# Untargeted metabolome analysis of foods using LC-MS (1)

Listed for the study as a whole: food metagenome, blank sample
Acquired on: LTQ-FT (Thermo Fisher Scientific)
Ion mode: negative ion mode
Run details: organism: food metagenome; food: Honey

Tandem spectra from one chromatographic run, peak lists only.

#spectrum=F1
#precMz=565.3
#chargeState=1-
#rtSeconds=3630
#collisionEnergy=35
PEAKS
454.1; 5,
470.3; 14,
471.1; 15,
495.6; 11,
503.4; 8,
508.7; 8,
519.8; 9,
520.5; 100,
522.5; 12,
536.1; 10

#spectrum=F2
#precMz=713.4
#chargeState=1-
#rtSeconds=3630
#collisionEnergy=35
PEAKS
283.4; 9,
533.4; 100,
622.7; 10,
640.9; 12,
643.8; 13,
664.4; 10,
667.1; 49,
669.5; 25,
689.7; 15,
695.5; 66

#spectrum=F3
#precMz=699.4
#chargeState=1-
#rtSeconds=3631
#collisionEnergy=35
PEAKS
519.5; 79,
520.4; 100

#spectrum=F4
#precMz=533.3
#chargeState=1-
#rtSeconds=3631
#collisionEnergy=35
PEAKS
453.5; 9,
454.5; 14,
471.4; 65,
472.4; 100,
485.4; 29,
486.4; 57,
503.4; 7,
504.4; 9,
515.4; 37,
516.4; 66

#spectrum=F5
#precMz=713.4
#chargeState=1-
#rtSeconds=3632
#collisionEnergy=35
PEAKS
503.6; 23,
509.5; 10,
533.4; 100,
579.4; 12,
665.6; 10,
667.1; 14,
669.5; 18,
670.1; 19,
695.3; 17,
696.0; 23

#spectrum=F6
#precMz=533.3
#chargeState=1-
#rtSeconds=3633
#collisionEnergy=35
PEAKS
453.4; 6,
454.4; 16,
471.4; 52,
472.4; 100,
485.5; 27,
486.4; 54,
503.4; 5,
504.5; 8,
515.4; 34,
516.4; 76

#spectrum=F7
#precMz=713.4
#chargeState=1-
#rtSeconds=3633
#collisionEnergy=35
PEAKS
285.1; 40,
479.3; 48,
514.7; 49,
534.6; 100,
572.1; 85,
618.3; 52,
647.2; 51,
667.6; 48,
668.6; 49,
703.6; 69

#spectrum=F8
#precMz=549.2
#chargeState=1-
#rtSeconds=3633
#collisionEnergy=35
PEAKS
343.4; 6,
378.2; 8,
459.6; 7,
489.0; 9,
501.6; 6,
503.4; 100,
505.2; 14,
512.7; 6,
527.1; 8,
531.4; 11

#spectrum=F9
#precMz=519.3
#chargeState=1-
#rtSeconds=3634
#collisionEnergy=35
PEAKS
408.5; 13,
452.3; 5,
460.2; 6,
476.5; 6,
501.4; 15,
502.4; 100

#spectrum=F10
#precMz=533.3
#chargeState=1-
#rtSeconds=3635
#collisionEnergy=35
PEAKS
453.5; 7,
454.4; 16,
471.4; 30,
472.4; 100,
485.5; 19,
486.4; 54,
504.5; 9,
515.4; 23,
516.4; 67

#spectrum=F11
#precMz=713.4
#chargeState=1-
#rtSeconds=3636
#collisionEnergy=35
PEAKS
516.4; 41,
578.4; 40,
593.0; 31,
619.3; 41,
646.3; 33,
660.1; 76,
670.6; 54,
677.1; 34,
678.0; 46,
696.0; 100

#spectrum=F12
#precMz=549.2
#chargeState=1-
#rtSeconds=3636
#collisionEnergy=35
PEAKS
377.2; 8,
387.5; 10,
418.7; 6,
425.4; 6,
503.3; 100,
504.6; 10,
505.3; 6,
506.9; 7,
513.1; 12,
531.5; 17

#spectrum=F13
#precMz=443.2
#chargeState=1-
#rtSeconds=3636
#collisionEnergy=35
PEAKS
178.9; 6,
219.2; 9,
263.1; 100,
347.1; 4,
425.5; 5

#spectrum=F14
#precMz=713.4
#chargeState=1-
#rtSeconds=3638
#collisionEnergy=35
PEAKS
480.5; 36,
534.1; 100,
552.4; 82,
624.3; 53,
651.6; 55,
668.2; 71,
669.2; 49,
674.2; 67,
692.1; 51,
696.7; 61

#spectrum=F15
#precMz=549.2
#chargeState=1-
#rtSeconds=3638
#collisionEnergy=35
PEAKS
503.3; 100,
505.2; 8,
513.5; 7,
530.6; 4,
531.5; 6

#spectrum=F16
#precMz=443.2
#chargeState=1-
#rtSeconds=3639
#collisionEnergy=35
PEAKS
178.9; 8,
219.2; 20,
263.2; 100,
352.9; 5,
397.3; 7,
425.3; 5

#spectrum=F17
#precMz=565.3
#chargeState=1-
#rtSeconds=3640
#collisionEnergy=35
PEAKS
217.3; 16,
451.6; 8,
468.9; 10,
469.5; 70,
470.6; 8,
519.5; 100,
521.3; 14,
529.5; 15,
547.3; 14,
548.2; 9

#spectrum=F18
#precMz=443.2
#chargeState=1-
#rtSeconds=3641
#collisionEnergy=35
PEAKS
179.0; 7,
219.1; 16,
263.1; 100,
396.8; 5,
399.4; 6

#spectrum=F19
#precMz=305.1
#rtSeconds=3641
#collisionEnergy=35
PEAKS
113.0; 47,
125.0; 33,
126.9; 42,
143.0; 94,
161.0; 53,
215.2; 57,
261.2; 53,
275.2; 41,
286.3; 85,
287.1; 100

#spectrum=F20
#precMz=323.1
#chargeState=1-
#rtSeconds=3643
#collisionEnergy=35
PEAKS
100.9; 17,
113.0; 24,
143.0; 24,
161.0; 100,
179.0; 15,
203.1; 10,
221.1; 17,
233.0; 83,
235.2; 12,
305.1; 40

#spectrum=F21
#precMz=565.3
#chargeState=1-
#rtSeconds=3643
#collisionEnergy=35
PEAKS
309.2; 9,
385.2; 18,
446.7; 9,
469.4; 41,
470.4; 10,
519.5; 100,
521.3; 9,
529.2; 14,
535.3; 9,
547.1; 63

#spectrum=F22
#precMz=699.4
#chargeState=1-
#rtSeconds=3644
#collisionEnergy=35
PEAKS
519.5; 100

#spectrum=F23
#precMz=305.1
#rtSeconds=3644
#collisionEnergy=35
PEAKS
113.0; 24,
124.9; 27,
143.0; 72,
160.9; 29,
179.1; 21,
215.1; 16,
245.2; 19,
261.1; 23,
286.2; 89,
287.2; 100

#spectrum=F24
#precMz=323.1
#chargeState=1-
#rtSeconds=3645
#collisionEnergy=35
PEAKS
113.0; 35,
125.0; 25,
161.0; 100,
179.0; 28,
203.0; 29,
221.1; 81,
233.1; 95,
235.2; 23,
275.5; 23,
305.3; 50

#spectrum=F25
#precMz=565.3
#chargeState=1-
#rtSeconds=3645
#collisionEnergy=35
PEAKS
195.2; 22,
403.2; 18,
469.4; 39,
470.2; 51,
505.0; 17,
505.6; 20,
511.0; 21,
519.5; 88,
547.4; 100,
565.0; 24

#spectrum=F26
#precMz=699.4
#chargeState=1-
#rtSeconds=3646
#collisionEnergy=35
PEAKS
519.4; 100

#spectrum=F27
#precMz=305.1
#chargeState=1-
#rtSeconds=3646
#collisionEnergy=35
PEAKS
113.0; 17,
124.9; 15,
143.0; 55,
161.1; 18,
179.0; 18,
185.1; 18,
215.1; 24,
261.1; 30,
286.2; 72,
287.2; 100

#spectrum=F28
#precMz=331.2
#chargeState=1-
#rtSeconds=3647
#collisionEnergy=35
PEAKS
171.1; 7,
235.0; 9,
271.3; 17,
295.3; 8,
311.3; 9,
313.3; 100,
316.2; 4

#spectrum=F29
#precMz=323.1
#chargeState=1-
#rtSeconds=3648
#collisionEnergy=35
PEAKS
101.0; 19,
113.0; 25,
143.0; 25,
161.0; 100,
179.0; 14,
203.0; 10,
221.0; 12,
233.0; 79,
275.1; 8,
305.2; 46

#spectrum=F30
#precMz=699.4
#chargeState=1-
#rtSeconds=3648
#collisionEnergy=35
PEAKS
519.4; 100

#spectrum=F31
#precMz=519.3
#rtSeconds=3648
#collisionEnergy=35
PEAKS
407.5; 35,
409.4; 8,
451.4; 8,
457.4; 100,
473.3; 9,
475.4; 13,
501.5; 55

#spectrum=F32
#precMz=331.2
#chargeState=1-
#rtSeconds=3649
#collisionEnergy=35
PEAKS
171.1; 5,
235.1; 9,
271.2; 24,
287.2; 5,
295.3; 13,
311.2; 10,
313.3; 100,
316.2; 7

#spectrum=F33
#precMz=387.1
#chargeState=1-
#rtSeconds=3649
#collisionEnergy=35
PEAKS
161.0; 4,
323.0; 9,
325.4; 5,
341.2; 100,
342.7; 8,
343.4; 5,
351.1; 7,
369.1; 41

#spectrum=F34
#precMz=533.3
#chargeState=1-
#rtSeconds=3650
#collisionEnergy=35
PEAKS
407.5; 4,
453.5; 13,
471.5; 100,
485.4; 66,
503.5; 11,
515.4; 69

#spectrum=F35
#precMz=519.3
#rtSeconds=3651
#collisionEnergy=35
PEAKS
391.3; 5,
407.4; 39,
409.5; 6,
425.4; 4,
451.4; 8,
457.4; 100,
473.4; 10,
475.4; 11,
501.4; 53

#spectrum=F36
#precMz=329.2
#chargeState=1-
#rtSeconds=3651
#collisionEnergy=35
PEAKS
185.1; 53,
223.2; 7,
235.3; 7,
241.2; 100,
253.2; 6,
275.3; 17,
285.2; 5,
293.2; 22,
311.3; 48

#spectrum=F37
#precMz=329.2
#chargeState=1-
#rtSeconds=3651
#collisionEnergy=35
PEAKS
235.0; 11,
269.3; 4,
271.3; 30,
287.2; 11,
295.4; 10,
311.4; 7,
313.3; 100,
314.2; 4,
316.2; 5

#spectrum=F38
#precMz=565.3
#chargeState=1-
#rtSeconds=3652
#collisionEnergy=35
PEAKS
344.1; 33,
386.1; 35,
470.3; 61,
498.2; 70,
503.0; 74,
506.1; 34,
520.3; 95,
522.2; 42,
548.2; 100,
549.7; 47

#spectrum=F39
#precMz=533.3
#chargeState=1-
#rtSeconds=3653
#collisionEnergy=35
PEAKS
453.5; 12,
469.4; 4,
471.4; 100,
485.4; 65,
503.5; 10,
515.4; 74

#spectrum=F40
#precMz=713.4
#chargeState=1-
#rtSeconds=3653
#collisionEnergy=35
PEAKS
297.1; 20,
403.5; 14,
533.3; 100,
551.6; 16,
593.7; 14,
651.3; 46,
653.5; 13,
666.7; 23,
668.7; 16,
695.2; 49

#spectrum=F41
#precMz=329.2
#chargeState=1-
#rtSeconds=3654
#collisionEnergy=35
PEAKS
185.2; 56,
223.2; 9,
235.2; 8,
241.2; 100,
253.3; 6,
275.3; 18,
293.3; 23,
311.3; 54

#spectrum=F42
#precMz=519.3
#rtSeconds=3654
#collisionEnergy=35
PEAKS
391.4; 6,
407.3; 47,
409.4; 4,
457.4; 100,
473.5; 10,
475.5; 13,
501.5; 63

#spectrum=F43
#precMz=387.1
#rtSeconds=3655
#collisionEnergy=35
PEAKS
322.7; 5,
325.4; 8,
341.1; 100,
343.3; 8,
350.3; 6,
351.3; 7,
367.2; 8,
369.4; 43,
371.3; 7

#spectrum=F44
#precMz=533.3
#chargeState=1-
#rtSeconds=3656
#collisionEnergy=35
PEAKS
407.4; 5,
453.5; 12,
471.4; 100,
485.4; 64,
503.4; 10,
515.4; 77

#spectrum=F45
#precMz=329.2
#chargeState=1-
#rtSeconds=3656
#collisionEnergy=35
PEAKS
185.1; 54,
223.2; 7,
235.2; 6,
241.2; 100,
253.1; 5,
275.3; 14,
293.3; 21,
311.4; 42

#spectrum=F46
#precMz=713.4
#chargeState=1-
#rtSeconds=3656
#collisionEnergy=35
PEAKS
364.3; 12,
447.3; 19,
533.5; 100,
667.2; 32,
670.1; 18,
683.1; 13,
684.4; 13,
685.9; 11,
694.5; 16,
695.5; 26

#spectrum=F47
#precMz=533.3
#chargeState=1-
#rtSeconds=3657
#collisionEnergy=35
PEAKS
453.4; 5,
454.5; 16,
470.8; 17,
471.6; 45,
472.5; 100,
485.4; 33,
486.5; 71,
504.5; 16,
515.4; 25,
516.4; 91

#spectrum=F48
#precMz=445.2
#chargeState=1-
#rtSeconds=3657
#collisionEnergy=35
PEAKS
178.9; 10,
265.2; 100

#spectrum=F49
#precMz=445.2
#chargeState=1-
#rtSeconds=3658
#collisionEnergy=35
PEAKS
179.0; 13,
221.1; 7,
265.1; 100,
399.2; 6

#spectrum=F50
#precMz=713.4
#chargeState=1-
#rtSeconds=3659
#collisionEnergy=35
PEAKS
351.1; 31,
447.2; 86,
533.7; 20,
545.2; 25,
605.0; 43,
695.3; 62,
698.3; 100

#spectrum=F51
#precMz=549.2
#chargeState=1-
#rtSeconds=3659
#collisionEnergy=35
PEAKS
303.3; 6,
433.1; 4,
469.4; 9,
503.3; 100,
505.3; 36

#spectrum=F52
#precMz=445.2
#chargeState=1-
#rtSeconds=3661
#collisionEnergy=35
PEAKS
178.9; 14,
203.1; 4,
221.1; 10,
265.1; 100

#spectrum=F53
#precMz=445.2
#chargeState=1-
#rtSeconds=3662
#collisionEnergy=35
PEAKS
178.9; 14,
265.1; 100,
266.3; 64,
401.5; 9,
427.9; 7

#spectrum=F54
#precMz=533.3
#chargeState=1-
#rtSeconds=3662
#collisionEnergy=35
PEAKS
442.6; 8,
454.5; 20,
471.6; 17,
472.4; 100,
485.5; 28,
486.5; 64,
487.8; 13,
504.5; 14,
515.4; 29,
516.5; 63

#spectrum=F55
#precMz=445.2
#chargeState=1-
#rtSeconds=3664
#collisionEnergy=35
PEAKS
179.0; 15,
221.2; 7,
265.1; 100,
266.2; 63

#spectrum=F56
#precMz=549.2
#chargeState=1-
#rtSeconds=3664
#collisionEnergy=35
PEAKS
503.3; 100,
505.3; 11

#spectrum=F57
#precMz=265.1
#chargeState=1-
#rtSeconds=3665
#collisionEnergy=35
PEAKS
111.0; 7,
153.1; 4,
154.0; 9,
204.2; 38,
221.1; 7,
222.1; 100

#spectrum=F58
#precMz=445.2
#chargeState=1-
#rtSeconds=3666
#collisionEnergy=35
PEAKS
178.9; 13,
265.2; 100,
266.2; 54

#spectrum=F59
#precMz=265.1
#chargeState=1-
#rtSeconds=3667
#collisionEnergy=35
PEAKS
111.0; 7,
111.8; 5,
153.0; 6,
154.0; 7,
203.5; 8,
204.1; 36,
221.4; 18,
222.1; 100

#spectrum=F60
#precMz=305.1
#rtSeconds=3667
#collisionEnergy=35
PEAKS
113.0; 25,
125.1; 19,
143.1; 73,
161.0; 32,
178.9; 23,
215.1; 42,
245.0; 19,
261.1; 38,
286.4; 100,
287.3; 96
